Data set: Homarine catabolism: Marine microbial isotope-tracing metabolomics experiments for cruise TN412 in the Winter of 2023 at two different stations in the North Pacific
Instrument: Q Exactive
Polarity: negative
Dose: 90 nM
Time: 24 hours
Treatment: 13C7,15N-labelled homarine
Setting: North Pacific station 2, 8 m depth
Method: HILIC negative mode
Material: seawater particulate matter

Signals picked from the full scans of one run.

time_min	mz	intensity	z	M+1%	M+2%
0.08	112.984	4.0e5	-	-	-
0.08	100.039	3.6e5	-	-	-
0.08	88.003	3.5e5	-	-	-
0.08	124.014	3.1e5	-	-	-
0.08	87.019	2.4e5	-	-	-
0.08	112.998	2.2e5	-	-	-
0.08	112.014	2.2e5	-	-	-
0.08	148.015	1.2e5	-	-	-
0.08	63.991	1.1e5	-	-	-
0.08	109.999	7.5e4	-	-	-
0.09	76.969	3.2e5	-	-	-
0.09	96.969	2.7e5	-	-	-
0.09	101.023	1.3e5	-	-	-
0.09	62.984	5.8e4	-	-	-
0.11	95.951	9.7e4	-	-	-
0.13	118.941	3.9e5	-	-	-
0.13	158.934	3.2e5	-	-	-
0.13	137.939	3.2e5	-	-	-
0.13	224.906	2.8e5	-	-	-
0.13	74.961	9.2e4	-	-	-
0.14	368.383	3.3e5	-	-	-
0.14	85.028	3.2e5	-	-	-
0.14	526.828	2.5e5	-	-	-
0.14	613.800	2.2e5	-	-	-
0.14	108.055	2.1e5	-	-	-
0.14	402.872	1.8e5	-	-	-
0.14	378.886	1.6e5	-	-	-
0.14	696.773	1.6e5	-	-	-
0.14	791.740	1.4e5	-	-	-
0.14	507.835	1.2e5	-	-	-
0.14	114.935	1.2e5	-	-	-
0.14	613.298	1.2e5	-	-	-
0.14	754.083	1.1e5	-	-	-
0.14	666.280	1.1e5	2	76	-
0.14	190.943	1.0e5	-	-	-
0.14	707.768	9.3e4	-	-	-
0.14	377.983	7.1e4	-	-	-
0.15	91.021	2.0e5	-	-	-
0.15	146.965	1.0e5	-	-	-
0.15	442.865	1.0e5	-	-	-
0.15	284.268	1.0e5	-	-	-
0.15	100.003	9.3e4	-	-	-
0.15	185.975	9.0e4	-	-	-
0.15	124.026	5.6e4	-	-	-
0.17	230.936	1.9e5	-	-	-
0.19	683.439	1.1e5	-	-	-
0.19	123.970	8.2e4	-	-	-
0.19	174.078	7.8e4	-	-	-
0.19	171.138	6.0e4	-	-	-
0.19	199.073	5.8e4	-	-	-
0.20	213.088	9.4e4	-	-	-
0.20	420.864	7.4e4	-	-	-
0.22	124.051	3.2e5	-	-	-
0.22	107.024	2.5e5	-	-	-
0.22	162.078	1.5e5	-	-	-
0.22	123.019	6.2e4	-	-	-
0.22	169.051	4.2e4	-	-	-
0.23	356.885	8.8e4	-	-	-
0.23	124.971	7.1e4	-	-	-
0.26	133.944	6.7e4	-	-	-
0.26	101.988	5.3e4	-	-	-
0.28	312.011	1.2e5	-	-	-
0.30	283.264	4.2e5	-	-	-
0.30	61.036	9.1e4	-	-	-
0.30	129.091	5.1e4	-	-	-
0.31	249.970	1.3e5	-	-	-
0.31	613.298	7.9e4	-	-	-
0.31	239.140	6.9e4	-	-	-
0.33	114.935	7.3e4	-	-	-
0.33	82.960	5.1e4	-	-	-
0.33	417.975	4.7e4	-	-	-
0.34	211.912	6.3e4	-	-	-
0.34	135.970	5.0e4	-	-	-
0.37	214.081	1.7e5	-	-	-
0.37	212.017	4.9e4	-	-	-
0.37	124.971	4.4e4	-	-	-
0.39	76.987	3.1e5	-	-	-
0.39	560.316	5.5e4	-	-	-
0.39	246.898	4.9e4	-	-	-
0.39	96.969	4.6e4	-	-	-
0.40	61.027	9.5e4	-	-	-
0.40	201.078	5.6e4	-	-	-
0.40	96.976	4.8e4	-	-	-
0.42	213.073	1.4e5	-	-	-
0.42	203.093	5.8e4	-	-	-
0.42	93.028	5.2e4	-	-	-
0.42	188.057	4.3e4	-	-	-
0.45	116.034	5.2e4	-	-	-
0.47	167.960	4.1e4	-	-	-
0.48	156.056	5.9e4	-	-	-
0.50	124.050	2.9e5	-	-	-
0.50	125.071	5.3e4	-	-	-
0.51	100.001	6.6e4	-	-	-
0.51	191.093	6.4e4	-	-	-
0.51	134.059	6.2e4	-	-	-
0.51	176.082	4.9e4	-	-	-
0.51	94.003	4.8e4	-	-	-
0.51	146.054	4.6e4	-	-	-
0.51	237.089	4.4e4	-	-	-
0.53	180.957	4.4e4	-	-	-
